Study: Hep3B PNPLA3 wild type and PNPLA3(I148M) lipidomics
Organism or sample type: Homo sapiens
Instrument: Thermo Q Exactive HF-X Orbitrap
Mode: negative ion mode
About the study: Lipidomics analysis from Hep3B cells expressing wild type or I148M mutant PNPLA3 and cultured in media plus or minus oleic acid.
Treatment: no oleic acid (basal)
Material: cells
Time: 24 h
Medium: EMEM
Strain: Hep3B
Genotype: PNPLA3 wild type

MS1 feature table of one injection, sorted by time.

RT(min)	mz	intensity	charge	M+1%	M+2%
8.64	718.574	1.4e5	1	49	-
8.64	359.071	5.5e4	-	-	-
8.64	807.519	5.0e4	1	80	-
8.64	203.060	3.7e4	-	-	-
8.66	214.445	6.5e4	-	-	-
8.66	550.387	6.0e4	-	-	-
8.66	212.964	5.1e4	-	-	-
8.67	1370.779	1.1e5	1	72	-
8.67	522.393	9.8e4	-	-	-
8.69	846.533	4.8e4	-	-	-
8.71	693.471	2.2e5	1	54	-
8.71	872.544	1.8e5	1	58	-
8.71	220.877	9.6e4	-	-	-
8.71	901.545	8.4e4	-	-	-
8.71	691.555	7.5e4	-	-	-
8.71	430.069	6.9e4	-	-	-
8.71	763.512	5.5e4	-	-	-
8.72	890.517	1.3e5	1	45	-
8.72	757.502	8.1e4	-	-	-
8.72	767.486	6.4e4	-	-	-
8.72	210.884	5.5e4	-	-	-
8.72	958.502	5.5e4	-	-	-
8.72	844.565	4.1e4	-	-	-
8.73	236.930	6.5e4	-	-	-
8.73	762.509	6.3e4	-	-	-
8.73	242.994	5.7e4	-	-	-
8.73	286.027	4.4e4	-	-	-
8.73	483.441	3.9e4	-	-	-
8.75	407.168	1.5e5	-	-	-
8.75	666.450	1.4e5	-	-	-
8.75	219.878	8.9e4	-	-	-
8.75	780.481	5.5e4	-	-	-
8.75	242.176	4.6e4	-	-	-
8.75	234.929	4.3e4	-	-	-
8.75	230.931	4.0e4	-	-	-
8.76	861.491	2.9e5	1	49	16
8.76	842.555	1.5e5	1	64	-
8.76	929.477	1.1e5	-	-	-
8.76	221.878	6.9e4	-	-	-
8.76	832.519	6.1e4	-	-	-
8.76	1153.438	5.0e4	-	-	-
8.76	211.097	4.4e4	-	-	-
8.76	692.559	3.9e4	-	-	-
8.78	249.963	2.4e5	-	-	-
8.78	815.561	1.8e5	-	-	-
8.78	610.445	1.6e5	1	50	-
8.80	1066.653	2.7e5	1	52	29
8.80	802.464	1.7e5	1	70	-
8.80	870.452	4.6e4	-	-	-
8.81	784.491	8.7e4	1	70	-
8.81	595.325	5.1e4	-	-	-
8.81	530.310	3.9e4	-	-	-
8.82	214.442	1.5e5	-	-	-
8.82	923.491	1.2e5	-	-	-
8.82	239.092	5.3e4	-	-	-
8.82	250.964	5.2e4	-	-	-
8.84	839.618	1.4e5	-	-	-
8.84	313.238	6.4e4	-	-	-
8.84	297.243	5.5e4	-	-	-
8.84	866.557	5.2e4	-	-	-
8.84	215.129	4.5e4	-	-	-
8.85	816.564	1.4e5	-	-	-
8.85	754.504	6.5e4	-	-	-
8.85	764.607	6.1e4	-	-	-
8.87	819.589	1.6e5	-	-	-
8.87	1091.468	1.0e5	-	-	-
8.87	1017.462	1.0e5	-	-	-
8.87	743.633	5.9e4	-	-	-
8.87	1001.486	4.9e4	-	-	-
8.89	956.497	2.0e5	1	33	-
8.89	898.561	1.8e5	1	59	-
8.89	816.607	1.7e5	-	-	-
8.89	1023.480	1.7e5	1	61	-
8.89	819.945	1.1e5	-	-	-
8.89	826.399	8.5e4	-	-	-
8.89	1153.438	8.3e4	-	-	-
8.89	812.723	8.1e4	-	-	-
8.89	202.928	6.8e4	-	-	-
8.89	903.479	6.2e4	-	-	-
8.89	813.712	5.0e4	-	-	-
8.90	829.592	1.8e5	-	-	-
8.90	214.445	1.7e5	-	-	-
8.90	841.627	1.5e5	1	46	-
8.90	1085.451	8.7e4	-	-	-
8.90	744.596	7.3e4	-	-	-
8.90	819.636	7.2e4	-	-	-
8.90	312.172	7.0e4	-	-	-
8.90	233.930	6.7e4	-	-	-
8.90	862.594	5.3e4	-	-	-
8.90	269.212	4.9e4	-	-	-
8.90	283.191	4.4e4	-	-	-
8.92	743.487	3.0e5	1	44	-
8.92	904.600	2.1e5	1	56	-
8.92	216.879	8.1e4	-	-	-
8.92	221.154	7.5e4	-	-	-
8.92	794.551	6.7e4	-	-	-
8.92	1092.471	5.8e4	-	-	-
8.93	811.583	2.9e5	1	49	-
8.93	473.282	2.0e5	1	36	-
8.93	681.615	1.9e5	1	44	-
8.93	1640.043	1.8e5	1	76	53
8.93	949.476	1.4e5	1	60	-
8.93	840.621	1.0e5	-	-	-
8.93	204.879	7.6e4	-	-	-
8.93	820.952	7.1e4	-	-	-
8.93	302.831	5.9e4	-	-	-
8.93	205.131	5.6e4	-	-	-
8.93	242.994	4.1e4	-	-	-
8.95	895.549	2.8e5	1	60	-
8.95	743.595	1.3e5	-	-	-
8.95	481.332	1.2e5	-	-	-
8.95	830.594	1.1e5	-	-	-
8.95	766.524	9.5e4	-	-	-
8.95	236.105	9.2e4	-	-	-
8.95	204.885	6.3e4	-	-	-
8.95	1159.454	5.9e4	-	-	-
8.95	369.337	4.6e4	-	-	-
8.95	760.515	4.4e4	-	-	-
8.96	620.451	2.4e5	1	51	-
8.96	843.504	1.2e5	-	-	-
8.96	552.463	1.1e5	1	46	-
8.96	819.083	8.7e4	-	-	-
8.96	530.310	5.6e4	-	-	-
8.96	221.878	5.0e4	-	-	-
8.98	659.513	2.9e5	1	39	-
8.98	795.588	2.7e5	1	60	-
8.98	310.931	5.4e4	-	-	-
8.99	787.522	1.4e5	1	70	-
8.99	710.477	1.1e5	1	52	-
8.99	922.560	8.0e4	1	87	-
8.99	211.097	5.3e4	-	-	-
8.99	870.452	4.7e4	-	-	-
8.99	227.981	4.2e4	-	-	-
9.01	1066.652	6.3e4	-	-	-
9.01	803.466	5.4e4	-	-	-
9.01	430.069	5.0e4	-	-	-
9.02	807.515	5.9e4	-	-	-
9.02	956.559	4.7e4	-	-	-
9.02	204.940	4.2e4	-	-	-
9.04	1354.783	2.7e5	1	82	40
9.04	857.532	1.4e5	1	60	-
9.05	843.558	7.3e4	-	-	-
9.05	486.997	4.1e4	-	-	-
9.05	348.954	3.9e4	-	-	-
9.07	834.508	6.0e4	-	-	-
9.07	297.059	4.6e4	-	-	-
9.07	691.555	4.1e4	-	-	-
9.08	718.574	8.7e4	-	-	-
9.08	275.076	5.3e4	-	-	-
9.08	210.969	4.3e4	-	-	-
9.08	816.538	4.3e4	-	-	-
9.08	881.477	3.7e4	-	-	-
9.08	368.961	3.7e4	-	-	-
9.08	958.504	3.6e4	-	-	-
9.10	701.584	2.8e5	-	-	-
9.10	730.467	9.9e4	1	54	-
9.10	446.905	4.1e4	-	-	-
9.12	813.493	1.1e5	1	51	-
9.12	212.964	3.9e4	-	-	-
9.13	387.103	3.7e4	-	-	-
9.15	808.518	6.6e4	-	-	-
9.15	891.521	6.0e4	-	-	-
9.15	228.994	3.7e4	-	-	-
9.16	704.466	2.1e5	-	-	-
9.16	926.460	6.0e4	-	-	-
9.16	806.459	3.7e4	-	-	-
9.16	870.584	3.7e4	-	-	-
9.18	749.598	2.0e5	-	-	-
9.18	705.471	1.8e5	-	-	-
9.18	214.444	1.0e5	-	-	-
9.18	783.518	8.7e4	1	74	-
9.18	1219.692	6.1e4	1	82	-
9.18	793.542	4.6e4	-	-	-
9.18	215.128	4.4e4	-	-	-
9.18	716.870	3.9e4	-	-	-
9.18	329.233	3.8e4	-	-	-
9.18	242.994	3.8e4	-	-	-
9.18	722.850	3.8e4	-	-	-
9.19	858.473	1.3e5	1	64	-
9.19	718.467	8.8e4	-	-	-
9.19	852.456	7.2e4	-	-	-
9.19	711.481	5.0e4	-	-	-
9.19	1011.483	4.2e4	-	-	-
9.19	299.259	4.1e4	-	-	-
9.21	813.538	3.3e5	1	48	-
9.21	681.615	9.5e4	-	-	-
9.21	988.430	3.8e4	-	-	-
9.21	703.590	3.8e4	-	-	-
9.22	792.540	8.4e4	-	-	-
9.22	722.573	7.1e4	-	-	-
9.22	1423.046	5.8e4	1	89	-
9.22	920.443	5.0e4	-	-	-
9.22	927.466	4.2e4	-	-	-
9.22	723.623	3.6e4	-	-	-
9.24	664.483	4.4e4	-	-	-
9.25	686.531	2.6e5	1	23	-
9.25	716.532	1.5e5	1	34	-
9.25	802.464	1.3e5	1	45	-
9.25	750.605	9.8e4	-	-	-
9.25	875.508	7.2e4	-	-	-
9.25	378.918	5.7e4	-	-	-
9.25	870.452	5.5e4	-	-	-
9.25	682.619	4.9e4	-	-	-
9.27	794.557	1.1e5	-	-	-
9.27	868.571	7.6e4	-	-	-
9.27	775.617	4.9e4	-	-	-
9.27	764.606	3.6e4	-	-	-
9.28	844.570	7.1e4	1	58	-
9.28	383.353	5.4e4	-	-	-
9.28	943.496	5.3e4	-	-	-
9.28	889.521	4.7e4	-	-	-
9.30	634.445	1.4e5	1	40	-
9.30	657.499	8.3e4	-	-	-
9.30	314.112	4.8e4	-	-	-
9.30	878.516	4.0e4	-	-	-
9.31	285.207	4.5e4	-	-	-
9.31	691.556	3.8e4	-	-	-
9.31	224.999	3.8e4	-	-	-
9.33	559.400	6.8e4	-	-	-
9.33	629.442	4.3e4	-	-	-
9.34	678.471	6.2e4	-	-	-
9.34	326.187	3.9e4	-	-	-
9.36	1054.653	2.0e5	1	55	29
9.36	812.536	1.3e5	-	-	-
9.36	757.486	8.6e4	-	-	-
9.36	916.532	6.0e4	1	84	-
9.37	839.506	6.4e4	-	-	-
9.37	212.881	4.5e4	-	-	-
9.37	329.233	3.8e4	-	-	-
9.39	831.503	1.5e5	1	48	-
9.39	356.144	5.2e4	-	-	-
9.39	1305.090	4.1e4	-	-	-
9.40	940.567	3.1e5	1	43	-
9.40	756.482	2.1e5	-	-	-
9.40	1085.480	7.6e4	1	64	-
9.40	682.618	5.4e4	-	-	-
9.40	1014.446	5.0e4	-	-	-
9.40	742.582	4.2e4	-	-	-
9.40	243.160	3.9e4	-	-	-
9.42	829.483	1.4e5	-	-	-
9.42	1017.493	1.2e5	1	78	-
9.42	896.467	7.2e4	-	-	-
9.42	878.472	6.5e4	-	-	-
9.42	210.884	5.5e4	-	-	-
9.42	1287.741	5.1e4	-	-	-
9.43	730.467	1.2e5	1	60	-
9.43	924.577	9.1e4	1	58	-
9.43	813.544	8.4e4	-	-	-
9.43	1011.478	6.7e4	-	-	-
9.43	283.192	4.8e4	-	-	-
9.43	359.071	4.6e4	-	-	-
9.45	689.495	1.4e5	1	32	-
9.45	885.492	6.0e4	-	-	-
9.45	918.546	6.0e4	-	-	-
9.45	933.535	6.0e4	-	-	-
9.45	743.634	5.6e4	-	-	-
9.45	840.508	5.3e4	-	-	-
9.45	748.889	4.2e4	-	-	-
9.45	868.523	3.8e4	-	-	-
9.46	742.549	3.3e5	1	41	11
9.46	754.504	1.5e5	1	55	-
9.46	871.549	7.2e4	-	-	-
9.48	934.504	6.2e4	1	72	-
9.48	1177.721	5.3e4	-	-	-
9.48	928.486	4.7e4	-	-	-
9.48	799.577	4.6e4	-	-	-
9.49	297.243	5.4e4	-	-	-
9.49	369.337	3.8e4	-	-	-
9.49	215.128	3.7e4	-	-	-
9.51	866.517	2.4e5	1	55	-
9.51	884.488	1.5e5	-	-	-
9.51	975.521	9.8e4	1	58	-
9.51	952.475	8.4e4	-	-	-
9.51	295.228	4.6e4	-	-	-
9.52	1002.491	4.2e4	-	-	-
9.54	739.513	6.5e4	-	-	-
9.55	680.466	2.6e5	1	35	-
9.55	715.512	9.8e4	-	-	-
9.55	1363.034	3.9e4	-	-	-
9.57	744.519	7.2e4	-	-	-
9.58	721.551	1.7e5	1	48	-
9.58	706.467	1.1e5	1	32	-
9.58	786.531	9.5e4	-	-	-
9.58	311.223	3.8e4	-	-	-
9.60	890.449	1.0e5	1	43	-
9.60	874.483	8.9e4	-	-	-
9.60	958.436	6.1e4	-	-	-
9.60	783.587	5.8e4	-	-	-
9.60	297.162	4.9e4	-	-	-
9.60	804.574	4.2e4	-	-	-
9.60	243.160	3.7e4	-	-	-
9.61	804.531	2.4e5	1	51	-
9.61	869.519	1.7e5	1	57	-
9.61	896.467	1.6e5	1	40	-
9.61	652.456	1.3e5	1	42	-
9.61	964.455	8.1e4	1	50	-
9.61	730.503	4.3e4	-	-	-
9.63	1537.029	5.5e4	-	-	-
9.63	744.596	4.8e4	-	-	-
9.63	846.452	4.5e4	-	-	-
9.63	842.634	4.0e4	-	-	-
9.64	843.520	1.3e5	1	40	-
9.64	778.464	1.1e5	1	59	-
9.64	825.502	4.9e4	-	-	-
9.64	978.492	4.9e4	-	-	-
9.66	892.532	1.9e5	1	67	31
9.67	910.503	9.6e4	1	69	-
9.67	315.254	3.6e4	-	-	-
9.68	842.516	2.9e5	-	-	-
9.68	951.235	1.5e5	-	-	-
9.68	960.519	7.3e4	-	-	-
9.70	952.234	1.9e5	1	68	35
9.70	827.554	1.6e5	-	-	-
9.70	223.028	7.2e4	-	-	-
9.72	854.496	1.1e5	1	68	-
9.72	775.616	6.9e4	-	-	-
9.73	1587.048	9.2e4	1	149	-
9.75	1061.480	1.1e5	-	-	-
9.75	864.886	7.6e4	-	-	-
9.76	993.494	3.0e5	1	44	-
9.76	1716.043	2.9e5	1	96	-
9.76	214.441	2.2e5	-	-	-
9.76	1084.662	2.0e5	1	62	-
9.76	761.525	1.8e5	-	-	-
9.76	702.587	1.7e5	-	-	-
9.76	1595.017	1.6e5	1	110	63
9.76	857.047	1.4e5	-	-	-
9.76	1055.464	1.0e5	-	-	-
9.76	210.884	9.3e4	-	-	-
9.76	1339.734	9.0e4	-	-	-
9.76	214.380	8.7e4	-	-	-
9.76	780.518	7.9e4	-	-	-
9.76	212.881	7.4e4	-	-	-
9.76	214.385	6.8e4	-	-	-
9.76	474.286	5.6e4	-	-	-
9.76	202.929	5.5e4	-	-	-
9.77	299.919	2.3e5	-	-	-
9.77	987.476	1.9e5	1	62	-
9.77	860.590	1.5e5	-	-	-
9.77	727.600	1.4e5	1	71	-
9.77	839.619	1.2e5	-	-	-
9.77	236.105	1.1e5	-	-	-
9.77	573.416	1.1e5	1	51	-
9.77	850.247	9.3e4	-	-	-
9.77	737.577	9.2e4	-	-	-
9.77	1546.070	8.7e4	-	-	-
9.77	302.831	7.8e4	-	-	-
9.77	312.172	7.2e4	-	-	-
9.77	271.228	6.3e4	-	-	-
9.77	211.097	6.0e4	-	-	-
9.77	203.060	4.8e4	-	-	-
9.79	742.632	1.2e5	-	-	-
9.79	748.619	5.4e4	-	-	-
9.81	1742.058	1.5e5	1	128	-
9.81	794.553	1.2e5	-	-	-
9.81	829.592	1.1e5	1	52	-
9.81	1622.034	9.4e4	-	-	-
9.81	313.238	7.9e4	-	-	-
9.81	495.478	5.5e4	-	-	-
9.82	220.889	8.0e4	-	-	-
9.83	673.528	3.3e5	1	48	-
9.83	1020.512	1.8e5	-	-	-
9.83	1768.071	1.2e5	1	140	69
9.83	884.024	1.1e5	-	-	-
9.83	1014.496	9.4e4	-	-	-
9.83	220.884	5.5e4	-	-	-
9.85	244.985	1.1e5	-	-	-
9.85	227.092	6.7e4	-	-	-
9.87	859.586	2.4e5	-	-	-
9.87	1087.494	1.2e5	1	52	-
9.87	1081.477	8.5e4	-	-	-
9.87	440.419	6.1e4	-	-	-
9.87	202.928	5.6e4	-	-	-
9.88	1019.508	2.5e5	-	-	-
9.88	1013.492	1.7e5	-	-	-
9.89	953.528	1.6e5	-	-	-
9.89	884.435	1.1e5	-	-	-
9.89	1225.743	6.9e4	1	100	-
9.89	384.935	5.5e4	-	-	-
9.89	216.879	5.4e4	-	-	-
9.89	232.931	4.0e4	-	-	-
9.92	754.464	2.8e5	1	40	-
9.92	868.532	1.7e5	1	53	-
9.92	740.524	9.8e4	1	53	-
9.92	922.611	9.5e4	-	-	-
9.92	207.088	7.8e4	-	-	-
9.92	833.473	5.4e4	-	-	-
9.92	861.592	4.7e4	-	-	-
9.92	232.986	4.3e4	-	-	-
9.94	850.488	1.9e5	1	52	-
9.94	934.439	8.2e4	-	-	-
9.94	645.451	6.9e4	-	-	-
9.94	248.953	6.1e4	-	-	-
9.95	822.452	1.2e5	-	-	-
9.95	695.466	7.9e4	-	-	-
9.95	1002.427	5.6e4	-	-	-
9.97	866.450	1.5e5	1	53	-
9.97	787.475	1.4e5	-	-	-
9.97	718.482	1.3e5	-	-	-
9.97	800.473	1.2e5	-	-	-
